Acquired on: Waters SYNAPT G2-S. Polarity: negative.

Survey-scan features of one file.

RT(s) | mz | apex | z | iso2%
130 | 167.035 | 2.9e3 | - | -
130 | 215.092 | 1.3e3 | - | -
130 | 493.098 | 1.0e3 | - | -
130 | 299.023 | 6.9e2 | - | -
131 | 415.161 | 4.1e3 | - | -
131 | 357.120 | 3.6e3 | - | -
131 | 385.115 | 3.4e3 | - | -
131 | 178.087 | 3.4e3 | - | -
131 | 162.023 | 1.9e3 | - | -
131 | 373.114 | 1.6e3 | - | -
131 | 269.045 | 1.2e3 | - | -
131 | 334.096 | 8.8e2 | - | -
131 | 373.150 | 6.1e2 | - | -
131 | 583.148 | 5.9e2 | - | -
131 | 399.129 | 4.7e2 | - | -
132 | 214.108 | 3.4e3 | - | -
132 | 160.040 | 3.2e3 | - | -
132 | 344.147 | 3.0e3 | - | -
132 | 320.117 | 2.9e3 | - | -
132 | 435.140 | 2.9e3 | - | -
132 | 317.123 | 2.6e3 | - | -
132 | 116.035 | 2.5e3 | - | -
132 | 378.159 | 2.4e3 | - | -
132 | 326.135 | 2.2e3 | - | -
132 | 637.088 | 2.1e3 | - | -
132 | 290.106 | 1.7e3 | - | -
132 | 123.045 | 1.5e3 | - | -
132 | 128.035 | 1.4e3 | - | -
132 | 228.124 | 1.3e3 | - | -
132 | 274.987 | 1.2e3 | - | -
132 | 399.094 | 1.2e3 | - | -
132 | 115.076 | 1.2e3 | - | -
132 | 243.124 | 1.1e3 | - | -
132 | 123.008 | 9.0e2 | - | -
132 | 244.028 | 7.6e2 | - | -
132 | 367.103 | 7.4e2 | - | -
132 | 304.085 | 5.6e2 | - | -
134 | 129.055 | 3.0e3 | - | -
134 | 593.153 | 2.1e3 | 1 | -
134 | 449.109 | 2.0e3 | - | -
